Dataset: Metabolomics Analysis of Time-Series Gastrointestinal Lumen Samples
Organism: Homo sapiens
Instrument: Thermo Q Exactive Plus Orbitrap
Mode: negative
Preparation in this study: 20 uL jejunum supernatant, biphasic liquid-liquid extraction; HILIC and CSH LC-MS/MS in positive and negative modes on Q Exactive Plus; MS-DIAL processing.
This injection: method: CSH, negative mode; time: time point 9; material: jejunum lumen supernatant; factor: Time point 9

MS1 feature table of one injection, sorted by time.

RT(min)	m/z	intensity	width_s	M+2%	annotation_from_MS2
0.16	141.015	4.0e6	3	-
0.16	154.946	2.2e6	4	-
0.17	212.019	1.1e6	2	-
0.26	141.015	3.9e6	8	-
0.29	154.946	2.2e6	7	-
0.29	212.016	1.2e6	7	-
0.32	154.946	2.1e6	1	-
0.34	141.015	3.3e6	2	-
0.37	415.032	4.9e7	2	3
0.37	353.086	1.1e7	2	-
0.37	230.011	4.2e6	2	5
0.37	367.101	1.9e6	2	-	C17H19O9-
0.37	191.054	1.9e6	2	-
0.37	179.033	1.6e6	2	-
0.37	416.081	1.4e6	1	-
0.37	515.117	8.5e5	1	-
0.37	233.011	2.3e6	2	-
0.37	197.806	1.1e6	2	-
0.38	364.995	4.0e6	2	-
0.38	511.300	2.1e6	1	-
0.38	188.985	1.6e6	2	-
0.38	273.006	1.6e6	1	-
0.39	448.305	4.3e7	2	5
0.39	464.299	2.8e7	2	4
0.39	498.287	2.7e7	2	3
0.39	514.282	1.4e7	2	-
0.39	484.281	2.0e6	2	31
0.39	352.084	2.0e6	2	-
0.39	423.001	1.7e6	2	-	C17H11O11S-
0.39	446.289	1.4e6	2	-
0.39	459.094	1.4e6	2	-
0.39	378.100	9.8e5	2	-
0.39	212.127	9.4e5	3	-
0.41	335.076	2.3e7	2	3	C16H15O8-
0.41	391.287	6.7e6	3	-
0.41	371.052	1.2e6	1	-
0.41	209.021	8.7e5	2	-
0.42	217.001	4.4e6	2	-
0.42	233.065	1.0e6	2	-
0.42	165.040	8.6e5	2	-
0.43	141.015	3.0e7	5	1
0.43	171.101	1.9e6	3	-
0.43	179.056	1.7e6	4	-	C7H7N4O2-
0.43	126.999	1.2e6	7	-
0.44	212.130	1.3e6	25	-
0.45	464.299	1.3e7	2	5
0.45	514.282	5.4e6	2	-
0.45	150.054	4.7e6	4	-
0.45	221.117	2.8e6	3	-
0.45	365.086	1.0e6	5	-	C17H17O9-
0.45	205.043	9.7e5	3	-
0.46	448.304	1.1e8	3	5
0.46	498.287	7.2e7	3	3
0.46	530.307	3.0e6	3	-
0.47	556.328	8.3e6	1	-
0.47	212.015	1.1e6	9	-
0.47	212.127	1.1e6	2	-
0.48	193.049	2.4e6	2	-
0.48	283.109	1.1e6	2	-
0.49	212.018	1.3e6	13	-
0.51	158.059	1.9e6	2	-
0.52	515.302	2.8e6	2	-
0.52	482.292	9.9e6	2	-
0.55	339.264	9.4e6	2	-
0.55	329.084	9.0e5	2	-
0.56	154.946	1.6e6	5	-
0.58	535.307	4.8e6	2	-
0.58	157.122	1.2e6	3	-
0.59	212.129	1.2e6	5	-
0.59	174.952	1.0e6	55	-
0.60	277.180	6.6e6	2	-
0.60	154.946	2.1e6	2	-
0.61	265.147	2.8e6	2	-
0.63	297.152	8.0e6	3	4
0.63	232.923	1.4e6	53	-
0.63	499.308	1.0e6	2	-
0.66	313.180	1.2e6	2	-
0.67	171.137	8.9e5	2	-
0.68	431.218	1.3e6	2	29
0.68	395.242	1.3e6	2	-
0.70	154.946	2.3e6	9	-
0.70	212.128	1.1e6	4	-
0.72	311.167	1.8e7	3	5
0.75	295.226	2.0e6	3	-
0.75	325.183	3.3e7	2	4
0.75	297.242	4.7e6	1	-
0.75	293.178	3.2e6	2	-
0.75	339.198	2.6e6	2	-
0.75	293.211	2.6e6	2	-
0.75	269.211	1.3e6	2	-
0.75	212.017	1.2e6	16	4
0.79	154.946	2.3e6	3	-
0.80	212.128	9.9e5	2	-
0.89	325.183	2.2e6	5	-
0.91	212.019	1.1e6	8	-
0.92	154.946	2.2e6	4	-
0.93	212.127	8.7e5	2	-
0.95	295.226	1.1e6	7	-
0.96	199.169	9.2e5	6	-
0.99	212.019	1.1e6	2	-
1.02	212.127	8.8e5	6	-
1.04	339.198	1.6e6	5	3
1.04	208.933	1.5e6	50	-
1.06	212.017	1.2e6	16	-
1.12	154.946	2.6e6	16	-
1.14	602.344	9.1e5	4	8
1.15	172.956	3.9e6	81	-	C7H3Cl2O-
1.17	578.344	1.5e6	4	8
1.24	141.015	3.9e6	7	-
1.24	212.130	1.3e6	32	-
1.27	464.276	5.5e6	4	4	LPE 17:1, C22H44NO7P [M-H]-
1.28	154.946	2.6e6	3	-
1.29	554.344	2.0e6	4	7
1.30	212.016	1.2e6	3	-
1.31	154.946	2.5e6	21	-
1.33	212.133	1.1e6	9	-
1.37	599.318	1.5e6	5	8	LPI 18:0, C27H53O12P [M-H]-
1.38	212.017	1.4e6	16	-
1.39	301.216	1.5e7	3	2
1.39	299.200	1.5e7	3	3
1.39	395.188	1.3e6	3	24
1.42	554.344	3.1e7	4	6	C26H53NO9P-
1.42	489.275	1.8e6	6	6
1.42	239.200	1.1e6	4	-
1.42	480.307	9.1e5	4	-
1.42	540.328	2.7e6	4	5
1.42	187.096	1.7e6	4	-
1.43	452.276	1.9e6	3	-	LPE 16:0, C21H44NO7P [M-H]-
1.43	171.101	1.1e6	4	-
1.45	580.360	9.8e5	4	-
1.46	373.203	1.7e6	3	61
1.47	277.216	9.5e7	4	2
1.48	359.219	2.1e6	4	-
1.48	212.132	1.3e6	4	-
1.50	227.200	4.4e6	4	-
1.53	208.933	1.2e6	27	-
1.53	171.101	1.7e6	4	-
1.56	313.216	7.6e6	3	3
1.56	580.360	4.7e6	3	8
1.59	327.231	3.1e7	3	3	C22H31O2-
1.59	478.292	9.5e5	4	-	LPE 18:1, C23H46NO7P [M-H]-
1.59	212.014	8.9e5	8	-
1.62	411.273	2.2e6	3	-
1.62	387.229	9.8e5	4	36
1.63	212.133	1.1e6	4	-
1.67	313.216	6.7e6	3	3
1.68	212.130	1.4e6	31	-
1.68	349.204	1.4e6	4	-
1.69	253.216	8.3e7	4	2
1.69	335.219	2.2e6	4	-
1.70	351.199	8.7e5	4	-
1.72	411.274	7.1e6	3	4
1.72	387.229	2.4e6	3	33
1.73	141.015	4.2e6	29	-
1.73	154.946	2.5e6	6	-
1.73	212.016	1.3e6	3	-
1.75	301.216	1.4e6	3	-
1.76	154.946	2.5e6	9	-
1.77	568.360	4.8e6	4	6
1.78	212.019	1.2e6	4	-
1.79	477.196	1.2e6	4	22
1.80	303.232	1.1e8	3	3	C20H31O2-
1.80	399.219	1.4e6	4	82
1.81	385.234	2.4e6	3	-
1.85	387.274	1.8e6	4	-
1.86	141.015	4.1e6	7	-
1.90	241.216	2.6e6	3	-
1.91	379.210	2.3e6	5	-
1.91	378.218	1.5e6	5	-
1.91	337.190	9.2e5	5	-
1.92	581.453	6.1e6	3	-	C36H62NaO4-
1.92	347.219	2.3e6	4	-
1.92	212.016	1.4e6	11	-
1.93	279.232	8.8e8	3	2
1.93	559.471	1.9e7	3	8
1.93	361.235	1.2e7	4	2
1.93	375.219	8.9e6	5	80
1.93	611.505	1.4e6	5	-
1.93	325.237	1.1e6	4	-
1.94	301.216	2.1e6	4	-
1.94	280.520	8.5e5	2	-
1.95	607.492	9.5e5	2	-
1.95	443.237	8.5e5	3	-
1.96	212.019	1.3e6	2	-
1.96	212.133	1.1e6	5	-
1.96	387.274	5.2e6	3	-
1.96	363.229	1.0e6	3	43
1.96	453.196	9.3e5	6	-
2.00	329.247	3.7e6	4	3
2.00	154.946	2.2e6	4	-
2.08	212.132	1.2e6	4	-
2.09	413.289	2.8e7	3	4
2.09	389.245	1.1e7	4	31
2.09	399.273	3.7e6	3	4
2.10	267.232	2.6e7	3	1
2.10	349.235	8.4e5	3	-
2.11	437.289	1.8e6	3	3
2.14	141.015	4.5e6	16	-
2.16	232.923	1.3e6	14	-
2.16	208.933	1.2e6	6	-
2.16	172.956	3.8e6	22	-	C7H3Cl2O-
2.16	154.946	2.5e6	12	-
2.19	158.974	8.5e5	92	-
2.20	413.289	1.1e8	3	4
2.20	389.245	2.2e7	4	29
2.20	399.273	1.5e7	3	3
2.20	582.376	1.1e7	3	6	LPC 18:0, C26H54NO7P [M+CH3COO]-
2.20	279.232	5.5e6	4	-
2.20	367.242	1.8e6	17	40
2.20	392.290	1.3e6	35	-
2.20	568.360	1.1e6	3	-
2.20	377.271	8.8e5	4	-
2.21	212.132	1.2e6	6	-
2.22	305.247	3.7e7	3	2
2.22	480.308	4.5e6	4	4
2.22	212.019	1.2e6	3	-
2.22	403.230	9.5e5	2	29
2.27	154.946	2.2e6	3	-
2.30	208.933	1.2e6	6	-
2.33	258.250	3.0e7	3	1
2.33	355.211	2.2e6	5	-
2.33	587.506	1.3e6	5	-
2.34	351.219	1.1e7	5	71
2.34	301.237	2.5e6	4	-
2.34	514.490	1.3e6	2	-
2.34	515.493	8.4e5	2	-
2.34	255.232	1.2e9	4	1
2.34	511.471	2.7e7	3	6	C32H63O4-
2.34	337.235	1.8e7	4	4
2.34	533.453	7.0e6	3	-	C32H62NaO4-
2.34	323.219	2.3e6	4	-
2.34	419.238	1.6e6	4	-
2.34	615.456	1.1e6	2	-
2.35	256.160	1.4e6	4	-
2.35	256.308	1.0e6	3	-
2.35	304.210	8.6e5	3	-
2.36	254.113	1.4e6	3	-
2.36	256.358	1.4e6	4	-
2.37	212.133	1.2e6	4	-
2.37	214.080	9.9e5	4	-
2.37	305.247	2.2e6	3	-
2.38	401.289	1.5e6	3	-
2.39	154.946	2.1e6	3	-
2.42	141.015	4.1e6	8	-
2.42	208.933	1.2e6	10	-
2.46	141.015	4.3e6	6	1
2.46	172.956	3.7e6	9	-	C7H3Cl2O-
2.47	154.946	2.3e6	5	-
2.48	232.923	1.2e6	8	-
2.51	212.017	1.5e6	7	-
2.51	365.245	9.2e5	3	-
2.52	389.289	3.1e6	3	-
2.52	212.083	1.8e6	5	-
2.53	381.226	1.8e6	3	-
2.53	212.129	1.3e6	2	-
2.53	611.523	1.1e6	2	-
2.54	349.235	2.6e6	7	-
2.55	282.550	2.7e6	2	-
2.55	304.209	2.3e6	2	-
2.55	455.212	1.9e6	4	-
2.56	281.247	6.1e9	3	2
2.56	563.502	3.7e8	2	8	C36H67O4-
2.56	585.484	2.8e7	5	6
2.56	363.250	2.7e7	6	-
2.56	377.235	2.4e7	5	-
2.56	613.521	7.0e6	4	-
2.56	317.223	6.5e6	4	41
2.56	140.875	4.4e6	2	-
2.56	466.297	3.0e6	4	-
2.56	347.256	2.2e6	4	-
2.56	140.879	2.1e6	2	-
2.56	141.127	1.1e6	2	-
2.57	282.341	5.8e6	3	-
2.57	425.233	1.5e6	3	-
2.58	282.553	3.5e6	2	-
2.58	279.952	2.9e6	4	-
2.58	327.253	3.8e6	5	-	C19H35O4-
2.60	281.167	5.6e6	2	-
2.60	667.487	2.1e6	5	-
2.60	380.233	2.0e6	3	-
2.60	212.129	1.6e6	18	-
2.61	279.955	1.0e6	2	-
2.62	379.230	6.9e6	8	-
2.62	381.226	1.9e6	2	-
2.62	339.206	8.5e5	3	-
2.62	212.019	1.3e6	5	-
2.62	212.132	1.1e6	2	-
2.64	214.079	9.7e5	13	-
2.64	212.016	1.4e6	6	-
2.64	691.396	1.1e6	3	40
2.65	655.420	1.3e6	3	-
2.66	389.289	5.9e6	3	-
2.66	365.245	9.1e5	3	-
2.70	212.016	1.4e6	3	-
2.71	415.305	3.3e8	3	4
2.71	401.289	5.5e7	3	4
2.71	391.261	4.1e7	4	30
2.71	637.539	3.7e6	3	12
2.71	398.289	1.5e6	3	-
2.71	269.248	1.1e6	7	-
2.73	303.232	2.0e6	4	-
2.77	232.923	1.0e6	6	-
2.78	465.302	2.3e7	3	3
2.78	208.933	8.4e5	4	-
2.80	212.019	1.3e6	7	-
2.81	307.263	3.0e6	3	-
2.81	591.388	2.0e6	3	-
2.83	401.289	5.6e7	4	4
2.83	391.261	4.2e7	4	31
2.83	719.562	2.0e6	3	-
2.83	637.540	1.1e6	4	-
2.83	415.305	6.8e8	3	4
2.83	141.015	5.6e6	18	-
2.83	398.289	3.2e6	3	-
2.85	269.248	3.1e7	3	2
2.85	625.539	5.0e6	3	15
2.85	351.250	1.4e6	3	-
2.90	172.956	3.1e6	11	-
2.92	208.933	1.1e6	9	-
2.93	141.015	4.7e6	3	-
2.96	403.305	1.1e7	3	3
2.96	379.261	4.1e6	3	30
2.96	389.289	1.6e6	3	-
2.96	212.016	1.5e6	10	-
2.97	141.015	5.0e6	3	-
2.98	212.128	1.3e6	8	-
3.00	154.946	2.3e6	11	-
3.01	232.923	1.3e6	10	-
3.02	295.263	9.7e6	4	2
3.03	331.266	1.1e6	19	-
3.05	403.305	2.2e8	2	4
3.05	389.289	2.7e7	2	-
3.05	379.261	2.0e7	3	30
3.05	141.015	6.3e6	8	-
3.05	269.248	3.3e6	3	-
3.05	212.131	1.5e6	12	-
3.05	386.290	9.2e5	3	-
3.08	212.015	1.3e6	7	-
3.11	461.248	2.8e6	2	-
3.11	923.503	1.2e6	2	18	*OCC(O)COP(=O)(O)OCC(O)COP(=O)(O)OCC(O)CO* with * = 2 chains, 36:4 in total, C45H82O15P2 [M-H]-
3.14	208.933	1.1e6	5	-
3.14	212.020	8.9e5	3	-
3.15	441.248	1.2e6	3	-
3.15	417.204	8.8e5	2	43
3.16	381.227	8.5e5	3	-
3.17	377.271	2.1e6	3	-
3.17	391.287	1.1e7	32	3
3.17	141.015	6.3e6	4	-
3.17	463.326	1.7e6	6	-
3.17	443.300	1.6e6	2	-
3.17	501.322	8.9e5	3	-
3.18	457.315	3.5e7	3	5
3.18	367.243	5.5e6	4	36
3.19	433.271	7.8e6	3	31
3.20	681.565	2.8e6	2	-
3.20	212.018	1.5e6	29	-
3.20	447.269	1.4e6	4	-
3.20	283.263	1.1e9	2	2
3.20	365.266	2.4e7	2	4
3.20	567.534	2.3e7	2	9	C36H71O4-
3.20	379.251	1.8e7	3	31
3.20	589.516	1.0e7	2	7	C36H70NaO4-
3.20	615.537	6.0e6	2	13
3.20	351.250	4.4e6	2	-
3.20	329.269	2.3e6	3	-	C19H37O4-
3.20	468.313	1.9e6	2	-
3.20	671.519	1.5e6	2	-
3.20	672.522	1.1e6	2	-
3.20	341.221	9.5e5	3	-
3.20	319.240	8.5e5	2	-
3.21	212.128	1.3e6	7	-
3.24	417.321	1.2e6	3	-
3.24	208.933	1.0e6	65	-
3.26	154.946	1.9e6	113	-
3.29	309.279	1.0e8	2	2
3.29	212.128	1.3e6	2	-
3.29	483.243	1.0e6	3	26
3.29	405.266	3.5e6	2	69
3.29	641.552	1.5e6	2	-
3.29	214.080	9.6e5	4	-
3.31	417.321	2.6e6	3	-
3.32	141.015	5.5e6	9	-
3.38	141.015	5.6e6	1	-
3.39	212.127	9.1e5	6	-
3.42	172.956	2.5e6	112	-	C7H3Cl2O-
3.44	212.127	8.4e5	2	-
3.48	297.279	4.0e6	2	-
3.50	762.533	1.2e6	3	11
3.52	212.015	1.2e6	5	-
3.55	141.015	5.7e6	12	-
3.57	712.550	8.9e5	2	16
3.59	762.533	1.8e6	3	14
3.59	212.019	1.3e6	3	-
3.60	141.015	6.1e6	2	-
3.61	212.015	1.0e6	1	-
3.63	141.015	5.4e6	2	-
3.63	738.506	8.6e5	3	16
3.66	141.015	5.6e6	2	-
3.66	712.550	1.8e6	3	12
3.67	232.923	1.2e6	99	-
